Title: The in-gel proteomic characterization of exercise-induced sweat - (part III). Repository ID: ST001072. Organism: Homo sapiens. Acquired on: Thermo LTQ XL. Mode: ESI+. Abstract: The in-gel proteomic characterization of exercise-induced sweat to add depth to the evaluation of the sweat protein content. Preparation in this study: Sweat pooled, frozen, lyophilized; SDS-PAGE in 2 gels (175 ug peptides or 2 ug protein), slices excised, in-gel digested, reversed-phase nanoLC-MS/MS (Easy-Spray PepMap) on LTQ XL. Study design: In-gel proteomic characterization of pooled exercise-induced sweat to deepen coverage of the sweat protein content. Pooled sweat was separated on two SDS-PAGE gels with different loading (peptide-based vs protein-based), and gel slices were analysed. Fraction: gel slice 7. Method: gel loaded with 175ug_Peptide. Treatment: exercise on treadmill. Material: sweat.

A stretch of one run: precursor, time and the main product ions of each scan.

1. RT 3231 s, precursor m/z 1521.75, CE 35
mz,intensity
656.24,152
831.33,166
943.65,251
1123.53,149
1190.11,134
1235.45,196
1271.45,428
1291.86,133
1350.42,408
1381.41,191
1417.12,157
1437.94,217
1452.74,137
1456.12,266
1456.85,279
1459.65,273
1460.42,388
1488.92,347
1498.69,246
1499.34,241
1501.07,999
1503.35,370

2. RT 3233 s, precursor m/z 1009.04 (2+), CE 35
mz,intensity
780.22,173
836.69,559
837.33,216
894.16,201
895.12,357
932.51,421
951.42,939
952.25,293
962.92,276
966.44,162
969.49,178
970.95,191
971.95,160
972.74,373
986.74,186
988.87,235
990.39,999
991.35,639
992.30,259
1045.56,296
1201.71,513
1202.93,228

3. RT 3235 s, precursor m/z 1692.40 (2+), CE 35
mz,intensity
1204.23,681
1664.29,377
1669.54,871
1761.91,440
1762.76,426
1764.18,410
1810.21,811
1816.04,649
1823.35,435
1824.17,622
1834.27,528
1845.27,682
1856.90,371
1864.49,782
1874.87,554
1879.75,549
1885.31,767
1887.01,962
1889.87,453
1897.95,999
1900.13,558
1903.54,422

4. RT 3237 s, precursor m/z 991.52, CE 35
mz,intensity
850.52,146
855.01,211
858.95,149
876.40,164
877.21,486
878.28,697
878.89,375
892.57,159
896.94,171
928.81,164
931.80,220
944.41,165
947.29,331
948.65,178
954.87,288
963.40,294
964.00,335
970.77,326
972.42,280
973.02,999
973.86,746
974.73,699

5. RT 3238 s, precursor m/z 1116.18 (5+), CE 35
mz,intensity
932.72,385
958.77,163
964.43,477
1043.64,196
1055.37,193
1069.27,201
1072.27,200
1073.79,160
1077.13,190
1094.00,178
1095.10,216
1097.13,234
1097.88,449
1098.79,454
1099.59,261
1103.16,999
1147.67,188
1228.14,190
1229.23,329
1257.08,273
1266.67,205
1343.54,200

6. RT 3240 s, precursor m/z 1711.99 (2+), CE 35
mz,intensity
515.70,313
1252.76,107
1375.80,132
1465.76,179
1474.96,173
1564.80,98
1624.05,374
1640.96,98
1652.07,525
1652.69,186
1653.49,68
1656.94,105
1662.39,228
1666.27,93
1667.70,588
1683.43,960
1688.86,150
1813.30,177
1856.33,999
1979.12,85
1982.64,292
1985.47,88

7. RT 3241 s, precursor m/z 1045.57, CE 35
mz,intensity
908.94,202
919.50,90
930.85,400
931.92,110
958.09,109
981.87,137
983.74,95
985.58,119
991.75,115
1001.72,175
1004.72,100
1006.62,114
1008.84,112
1009.50,147
1015.61,203
1016.56,103
1017.83,96
1025.09,235
1027.00,999
1027.95,729
1028.83,148
1031.43,109

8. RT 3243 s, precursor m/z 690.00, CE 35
mz,intensity
553.05,91
554.02,115
575.40,165
576.21,113
595.12,174
596.08,86
629.03,82
630.06,73
630.90,168
643.76,128
645.34,100
646.17,98
652.71,96
653.39,176
654.12,169
661.94,80
669.10,162
669.95,123
671.11,789
671.96,999
672.90,115
689.74,85

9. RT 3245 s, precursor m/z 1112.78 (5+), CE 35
mz,intensity
951.78,356
952.92,434
953.98,384
959.38,639
1053.28,733
1065.86,280
1094.69,379
1138.62,278
1171.51,812
1196.18,282
1201.64,594
1224.64,875
1225.43,999
1253.26,489
1278.30,384
1281.84,340
1289.64,381
1321.38,310
1332.32,305
1338.15,299
1437.23,348
1437.93,479

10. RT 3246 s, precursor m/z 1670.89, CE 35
mz,intensity
501.35,299
611.37,194
897.27,198
940.56,112
986.32,241
1179.71,136
1296.98,184
1325.95,169
1327.41,358
1384.07,331
1432.92,301
1493.83,209
1532.09,986
1539.46,110
1542.30,241
1567.80,390
1613.99,287
1620.61,575
1638.50,186
1651.52,210
1652.16,413
1653.18,999

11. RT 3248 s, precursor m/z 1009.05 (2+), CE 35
mz,intensity
836.65,752
872.10,403
873.02,219
893.80,214
894.67,279
914.88,271
932.50,386
949.70,243
951.21,549
952.09,592
963.92,212
971.59,520
972.89,579
977.59,234
988.69,243
989.43,303
990.47,999
991.35,563
1045.58,316
1046.77,363
1201.77,416
1202.79,353

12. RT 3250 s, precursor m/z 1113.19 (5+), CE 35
mz,intensity
845.76,350
958.74,394
959.54,603
998.60,441
1052.88,859
1053.66,343
1075.47,445
1076.45,487
1094.38,557
1095.21,502
1171.43,446
1172.52,346
1192.51,499
1201.75,489
1224.70,526
1225.38,999
1253.17,442
1258.37,500
1259.28,450
1281.92,464
1343.45,454
1437.61,423

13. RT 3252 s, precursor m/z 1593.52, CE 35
mz,intensity
555.23,126
642.36,156
941.87,147
1172.06,268
1173.26,255
1251.64,212
1285.46,511
1406.79,123
1444.72,124
1468.13,764
1513.44,361
1528.87,204
1534.86,261
1544.56,472
1547.79,280
1549.67,230
1564.20,253
1566.51,586
1569.43,293
1570.42,999
1573.10,468
1575.87,484

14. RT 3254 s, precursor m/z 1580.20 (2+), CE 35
mz,intensity
1363.03,201
1412.87,201
1436.48,331
1522.75,245
1534.77,313
1536.98,711
1545.04,604
1555.22,695
1561.14,287
1647.80,445
1649.98,338
1652.69,419
1658.94,604
1663.31,229
1698.44,237
1720.42,225
1750.38,343
1757.72,349
1813.98,999
1854.09,285
1873.12,411
1917.44,588

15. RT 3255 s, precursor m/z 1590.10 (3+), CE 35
mz,intensity
1490.20,449
1542.56,866
1557.42,589
1561.90,402
1567.28,394
1665.06,966
1666.28,429
1667.19,757
1676.13,800
1686.32,786
1701.42,508
1714.09,367
1729.21,863
1753.58,753
1759.59,469
1821.85,473
1827.69,999
1870.49,390
1887.64,575
1947.32,683
1957.42,827
1987.61,864

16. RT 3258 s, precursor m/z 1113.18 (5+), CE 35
mz,intensity
954.49,348
958.88,756
991.91,432
998.58,303
1052.99,349
1077.49,296
1094.78,440
1099.64,433
1167.08,350
1171.26,415
1171.88,497
1195.86,491
1196.83,691
1201.64,539
1224.87,999
1253.42,711
1259.64,323
1281.81,610
1329.60,298
1343.86,520
1437.61,412
1438.64,493

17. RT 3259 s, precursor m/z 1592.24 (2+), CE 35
mz,intensity
1227.70,285
1445.97,303
1486.28,332
1496.04,999
1539.53,459
1550.57,282
1568.88,715
1572.17,278
1573.71,308
1662.22,406
1671.32,585
1674.79,299
1678.19,437
1708.26,357
1741.88,649
1755.96,689
1788.17,380
1789.68,349
1874.72,276
1904.47,556
1956.15,379
1993.04,474

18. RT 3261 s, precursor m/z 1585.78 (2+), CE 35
mz,intensity
1369.78,370
1426.93,472
1518.55,579
1600.00,622
1660.23,467
1669.70,856
1683.90,495
1695.17,762
1718.99,686
1721.80,556
1723.36,669
1725.29,354
1730.62,999
1748.71,437
1759.26,502
1802.15,369
1815.81,657
1849.60,370
1879.65,636
1900.86,978
1905.24,432
1914.88,754

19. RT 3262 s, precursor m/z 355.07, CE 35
mz,intensity
266.98,999
284.83,122
290.99,32
293.19,32
295.08,47
296.03,31
309.18,60
311.11,77
313.95,54
319.20,43
327.07,45
335.13,44
336.56,218
337.21,283

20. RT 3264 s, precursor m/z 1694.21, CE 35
mz,intensity
949.69,111
1144.64,146
1203.51,381
1204.72,392
1207.51,120
1271.37,152
1362.02,121
1368.47,106
1414.12,144
1562.13,274
1562.94,194
1590.35,226
1607.57,246
1623.10,133
1628.39,120
1637.70,102
1663.34,740
1669.77,105
1671.40,357
1673.33,999
1673.97,286
1682.67,115

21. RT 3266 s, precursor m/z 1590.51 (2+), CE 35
mz,intensity
1326.66,344
1511.25,511
1520.00,999
1567.62,489
1618.69,350
1655.84,299
1657.80,464
1661.52,901
1669.52,409
1672.17,356
1673.73,503
1687.90,384
1698.80,533
1711.06,306
1713.62,590
1721.05,413
1729.05,717
1849.83,292
1851.56,561
1890.34,419
1895.55,746
1913.38,312

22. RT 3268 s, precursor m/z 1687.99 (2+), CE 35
mz,intensity
897.26,307
1118.44,321
1205.84,415
1561.81,277
1629.09,259
1645.59,582
1669.60,273
1725.80,336
1773.39,763
1808.94,855
1815.86,284
1817.15,259
1819.35,389
1826.22,999
1827.08,270
1846.25,549
1848.92,451
1850.62,456
1862.87,437
1874.56,420
1971.85,568
1991.50,494

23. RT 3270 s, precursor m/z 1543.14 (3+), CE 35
mz,intensity
1214.08,391
1215.14,355
1499.60,548
1505.83,911
1522.31,999
1524.51,482
1569.31,505
1638.64,735
1641.54,674
1645.31,563
1653.60,423
1655.52,579
1658.47,961
1667.88,620
1734.65,578
1748.23,304
1764.88,351
1802.58,288
1829.67,530
1845.85,289
1865.38,368
1986.74,327

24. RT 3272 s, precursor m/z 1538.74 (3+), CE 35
mz,intensity
1203.89,635
1204.74,516
1304.83,467
1362.56,638
1496.45,551
1503.02,934
1515.75,725
1517.62,513
1520.84,574
1624.83,594
1653.01,761
1660.78,483
1661.66,999
1662.94,639
1791.94,912
1806.27,531
1838.55,548
1842.25,566
1846.73,417
1863.48,458
1905.41,575
1926.07,404

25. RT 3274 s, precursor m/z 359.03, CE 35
mz,intensity
212.22,82
269.97,53
271.07,32
279.46,31
313.12,62
314.31,73
315.03,80
317.14,69
318.00,89
322.93,80
327.19,49
330.14,42
331.13,75
339.00,103
340.32,324
341.05,999
342.01,105
358.77,75

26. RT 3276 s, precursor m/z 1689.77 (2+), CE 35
mz,intensity
849.00,234
903.13,419
904.10,296
1204.44,358
1548.19,290
1561.18,406
1580.12,349
1630.56,220
1652.79,467
1747.36,680
1796.35,316
1804.92,613
1813.51,999
1829.91,426
1846.26,575
1854.15,507
1858.92,400
1876.47,460
1896.83,259
1949.94,679
1980.60,409
1992.99,218

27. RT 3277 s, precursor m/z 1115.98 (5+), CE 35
mz,intensity
964.28,432
1002.24,226
1040.61,235
1045.31,419
1053.28,285
1056.32,283
1079.09,292
1095.90,477
1097.13,999
1098.00,533
1098.95,289
1100.00,440
1103.32,606
1138.86,280
1175.84,243
1200.26,375
1209.40,274
1224.70,514
1227.34,318
1229.31,326
1256.90,398
1334.44,370

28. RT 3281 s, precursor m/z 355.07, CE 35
mz,intensity
253.14,34
266.97,999
268.88,35
284.94,116
309.28,55
310.81,64
312.98,31
314.04,50
319.06,87
327.11,43
335.10,49
336.42,188
337.12,376
355.04,33

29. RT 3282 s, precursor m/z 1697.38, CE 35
mz,intensity
708.74,234
821.96,197
888.21,356
1026.31,213
1203.66,285
1204.56,384
1205.33,236
1210.34,254
1212.45,232
1323.26,574
1400.45,270
1463.20,231
1496.75,442
1555.53,207
1566.89,222
1576.25,373
1624.18,197
1639.38,271
1657.20,488
1675.32,717
1676.59,999
1679.89,220

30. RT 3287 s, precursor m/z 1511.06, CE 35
mz,intensity
666.73,270
978.82,528
1048.68,225
1057.62,451
1065.60,217
1135.75,567
1159.83,182
1289.90,128
1360.60,155
1361.69,266
1363.63,135
1364.60,707
1375.01,152
1392.08,414
1439.07,255
1458.95,315
1466.71,157
1475.97,264
1490.77,999
1491.72,202
1492.94,509
1493.69,690

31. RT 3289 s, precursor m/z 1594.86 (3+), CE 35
mz,intensity
1109.40,306
1218.52,522
1270.59,500
1292.97,538
1466.25,440
1493.02,231
1496.57,519
1521.58,628
1522.82,480
1524.14,550
1531.10,482
1536.84,573
1546.65,361
1563.90,247
1570.54,403
1575.65,258
1681.17,256
1722.96,523
1888.40,620
1903.65,999
1983.84,665
1990.22,223

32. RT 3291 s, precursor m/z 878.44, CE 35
mz,intensity
579.05,102
650.47,108
651.19,111
664.51,104
741.77,192
749.51,111
761.40,203
763.68,257
764.58,165
765.51,462
779.39,137
818.65,199
832.08,125
832.97,288
841.59,200
842.47,206
843.41,199
850.41,575
858.56,170
859.73,672
860.43,999
861.44,922

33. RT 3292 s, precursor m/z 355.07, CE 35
mz,intensity
267.03,999
268.86,42
284.36,36
284.99,127
291.00,35
309.28,42
310.40,32
313.89,43
319.12,39
327.15,45
334.95,49
336.38,162
337.06,375
339.06,48
355.04,31

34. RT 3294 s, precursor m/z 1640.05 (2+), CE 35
mz,intensity
497.17,150
1286.24,442
1452.69,331
1497.94,200
1532.94,178
1556.39,228
1586.50,431
1589.29,199
1595.03,704
1595.92,172
1613.97,861
1740.60,705
1741.58,313
1764.51,485
1765.72,386
1769.68,572
1790.30,464
1805.95,999
1829.57,477
1850.63,451
1887.39,463
1904.94,403

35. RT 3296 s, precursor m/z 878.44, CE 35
mz,intensity
650.14,128
664.23,141
741.71,95
749.24,96
760.99,145
762.01,144
763.88,333
764.84,141
765.52,347
779.41,164
792.98,134
819.00,131
831.60,121
833.56,149
834.37,93
841.92,248
842.94,224
850.52,527
857.95,203
859.63,883
860.52,999
861.41,802

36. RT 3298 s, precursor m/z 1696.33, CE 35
mz,intensity
664.49,212
877.20,190
904.58,213
1124.38,267
1136.15,294
1204.31,554
1324.19,184
1396.86,255
1448.90,200
1462.13,464
1544.52,198
1592.18,492
1603.12,464
1651.13,854
1653.29,999
1654.29,885
1661.78,216
1666.99,880
1669.80,253
1674.30,367
1675.12,183
1679.86,333

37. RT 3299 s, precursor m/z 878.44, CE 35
mz,intensity
692.41,94
741.80,89
749.31,87
761.41,86
763.90,255
765.31,467
765.97,142
779.35,87
792.99,84
815.13,91
815.77,82
818.75,115
832.35,142
833.52,148
842.14,265
843.33,141
849.78,115
850.57,287
857.83,129
859.69,691
860.53,999
861.49,876

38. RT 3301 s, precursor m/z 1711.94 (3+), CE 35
mz,intensity
730.55,369
1119.76,162
1165.29,602
1257.99,229
1281.03,508
1369.99,598
1479.97,999
1524.58,320
1594.28,195
1637.31,754
1646.99,328
1663.76,473
1674.20,276
1675.43,435
1676.54,553
1693.50,168
1748.37,359

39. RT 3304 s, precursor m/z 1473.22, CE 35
mz,intensity
582.18,102
988.06,78
1064.00,77
1120.31,77
1122.70,244
1139.23,65
1187.07,181
1228.29,159
1246.89,114
1283.46,134
1298.91,75
1309.31,131
1323.29,100
1344.62,188
1363.54,85
1382.38,174
1416.29,163
1429.66,176
1437.80,316
1446.83,262
1454.71,999
1455.97,95

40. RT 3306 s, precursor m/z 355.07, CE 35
mz,intensity
261.02,36
267.02,999
284.85,155
297.18,50
311.12,68
313.36,48
314.19,30
318.85,34
327.04,56
335.25,40
336.30,179
337.06,492
338.12,40
354.68,37

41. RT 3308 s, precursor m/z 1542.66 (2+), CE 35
mz,intensity
1067.70,449
1327.84,474
1397.91,334
1461.43,566
1468.97,666
1498.80,962
1501.56,531
1506.22,999
1515.48,389
1569.27,374
1570.11,673
1595.11,398
1613.80,547
1647.21,851
1650.16,398
1661.26,401
1667.28,704
1749.78,935
1825.50,398
1834.75,415
1839.75,413
1986.81,507

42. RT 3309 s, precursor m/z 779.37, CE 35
mz,intensity
480.25,76
534.15,82
551.41,227
642.97,165
664.29,191
665.15,214
666.30,205
684.97,122
718.33,90
719.34,119
719.96,80
732.98,187
734.12,147
735.02,102
741.06,128
743.13,385
744.38,130
751.55,137
759.16,261
760.92,999
761.83,698
762.65,288

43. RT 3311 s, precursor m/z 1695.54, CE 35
mz,intensity
1028.10,257
1172.39,246
1209.85,272
1225.09,278
1282.10,289
1303.69,244
1344.24,258
1368.32,342
1404.32,276
1462.17,236
1523.69,330
1592.78,382
1618.78,712
1641.74,489
1647.89,528
1665.57,345
1668.09,271
1668.70,320
1672.75,999
1673.44,240
1674.47,404
1676.26,345

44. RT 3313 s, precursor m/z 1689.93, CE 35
mz,intensity
903.34,155
1041.55,82
1097.11,182
1150.99,92
1204.60,999
1214.42,118
1230.50,74
1304.19,160
1417.07,205
1438.53,227
1462.78,90
1504.36,75
1534.91,257
1553.81,130
1564.17,80
1585.24,250
1624.95,105
1629.96,430
1659.16,338
1660.16,132
1661.76,168
1667.95,221

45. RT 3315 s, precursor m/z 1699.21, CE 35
mz,intensity
866.74,119
999.27,175
1122.26,109
1198.89,136
1203.81,236
1206.02,471
1288.67,164
1463.87,87
1467.64,306
1524.97,131
1569.38,93
1578.99,121
1634.82,139
1644.87,508
1658.44,593
1666.81,411
1667.84,127
1669.97,440
1675.27,234
1676.31,999
1678.13,195
1681.91,526

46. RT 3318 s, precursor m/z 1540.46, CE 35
mz,intensity
1011.98,168
1203.71,128
1205.12,473
1229.53,199
1309.58,213
1327.18,248
1360.85,203
1375.14,241
1407.55,167
1476.58,132
1481.85,999
1500.37,367
1502.89,539
1504.26,801
1507.84,139
1509.06,455
1512.21,195
1518.83,258
1519.57,196
1521.48,813
1522.66,166
1523.30,130

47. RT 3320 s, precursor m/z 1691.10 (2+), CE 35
mz,intensity
1203.74,368
1205.30,314
1300.72,281
1625.90,353
1650.19,999
1651.27,457
1660.76,312
1715.76,284
1718.74,354
1807.80,302
1818.73,453
1825.28,314
1831.58,384
1850.57,290
1854.63,410
1861.00,333
1863.42,640
1869.49,289
1880.61,719
1942.34,313
1947.15,360
1969.21,256

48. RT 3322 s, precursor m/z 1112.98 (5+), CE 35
mz,intensity
932.61,512
947.62,473
959.26,411
1045.68,470
1049.41,541
1053.57,590
1075.50,453
1076.19,568
1092.33,385
1093.52,528
1094.55,925
1095.30,547
1167.54,486
1171.52,637
1201.42,607
1224.82,999
1225.61,481
1252.65,386
1282.13,510
1343.64,454
1437.61,649
1438.41,408

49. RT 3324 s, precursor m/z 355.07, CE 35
mz,intensity
266.98,999
284.90,149
291.19,36
295.10,30
311.03,86
313.14,41
313.97,45
319.19,59
327.05,46
335.05,51
336.41,194
337.05,369
337.98,52
339.05,62

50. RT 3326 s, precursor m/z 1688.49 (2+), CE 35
mz,intensity
903.64,266
1026.50,357
1199.96,318
1204.65,709
1250.76,229
1390.91,336
1405.13,221
1635.86,734
1638.77,200
1644.21,242
1646.12,348
1647.59,501
1660.07,999
1665.95,629
1742.80,532
1837.81,311
1850.01,397
1853.36,241
1875.41,441
1890.38,410
1892.90,369
1963.04,429

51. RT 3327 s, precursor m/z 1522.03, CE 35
mz,intensity
526.53,230
722.48,145
975.97,340
978.20,387
1058.99,173
1078.37,135
1203.82,549
1320.50,471
1335.82,283
1369.31,215
1375.85,175
1383.04,745
1384.52,613
1386.88,289
1389.09,490
1443.28,205
1458.75,286
1460.75,279
1479.36,328
1492.40,999
1494.05,226
1503.89,325

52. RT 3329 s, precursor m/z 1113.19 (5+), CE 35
mz,intensity
932.39,187
958.73,366
976.96,262
998.43,240
1049.78,205
1053.09,504
1055.32,170
1063.88,225
1094.69,571
1158.17,224
1171.26,191
1196.45,385
1201.72,240
1202.67,161
1224.78,999
1248.95,224
1253.19,454
1281.73,381
1330.15,158
1332.40,209
1343.48,288
1437.53,183

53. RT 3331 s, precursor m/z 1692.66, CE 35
mz,intensity
904.09,923
1041.95,268
1194.99,374
1204.13,808
1255.53,267
1365.24,296
1366.17,639
1448.09,316
1471.34,260
1474.06,367
1541.74,393
1564.27,248
1570.50,571
1603.53,328
1610.98,608
1624.26,512
1632.31,247
1640.48,712
1650.21,383
1659.82,999
1668.13,597
1673.19,706

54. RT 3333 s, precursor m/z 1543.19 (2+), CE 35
mz,intensity
1199.46,580
1471.58,378
1503.76,334
1511.65,999
1518.81,290
1605.43,376
1607.84,470
1628.61,467
1635.74,354
1648.26,384
1659.77,226
1674.00,242
1676.00,750
1682.05,237
1683.23,599
1744.26,789
1762.50,546
1836.20,364
1838.32,362
1839.09,257
1904.73,539
1976.22,299

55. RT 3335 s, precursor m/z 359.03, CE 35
mz,intensity
212.16,38
264.89,74
269.89,46
284.80,45
287.19,42
298.15,37
313.17,85
314.35,38
314.99,99
316.94,63
317.82,96
323.12,76
325.27,36
326.99,42
331.20,48
338.55,55
339.19,50
340.42,397
341.03,999
341.93,98
342.99,45
358.77,94

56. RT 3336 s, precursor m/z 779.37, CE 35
mz,intensity
437.24,70
480.20,109
534.26,65
551.27,157
643.17,110
664.30,180
665.05,269
666.26,169
684.84,65
707.09,65
719.89,66
732.92,127
734.71,191
735.62,74
740.90,69
742.83,172
744.53,73
751.48,156
759.08,138
760.09,123
761.13,999
762.34,462

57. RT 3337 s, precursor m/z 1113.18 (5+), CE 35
mz,intensity
932.62,407
951.08,374
958.84,602
1041.00,338
1052.40,380
1053.07,648
1068.97,352
1076.92,491
1094.53,999
1095.31,335
1096.38,356
1139.09,442
1191.99,461
1196.83,317
1201.90,336
1220.74,354
1225.15,407
1253.30,403
1254.16,355
1281.78,383
1437.11,367
1437.88,769

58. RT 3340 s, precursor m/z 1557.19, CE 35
mz,intensity
646.09,173
772.66,395
790.19,163
943.19,211
1127.02,453
1150.60,720
1201.67,298
1202.71,160
1290.67,443
1326.05,298
1329.84,200
1407.09,224
1428.01,491
1441.13,155
1474.19,280
1512.84,412
1526.44,438
1528.39,239
1535.84,999
1536.65,304
1538.71,230
1542.64,421

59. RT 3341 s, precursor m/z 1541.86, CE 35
mz,intensity
675.26,185
899.88,371
1147.15,210
1204.86,177
1220.14,256
1270.73,146
1329.44,148
1370.83,325
1427.74,140
1461.76,217
1474.32,211
1484.61,770
1496.01,198
1501.23,397
1502.64,280
1504.39,999
1505.86,280
1508.52,164
1512.85,257
1515.08,543
1523.62,142
1525.68,334

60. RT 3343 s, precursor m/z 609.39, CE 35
mz,intensity
473.08,106
494.95,216
496.72,53
509.19,64
513.07,47
515.04,168
515.89,61
521.14,48
534.92,70
549.13,81
550.85,49
563.37,60
564.74,104
565.53,138
570.94,103
573.02,222
574.06,60
581.07,78
589.19,189
590.39,151
591.10,999
592.21,156
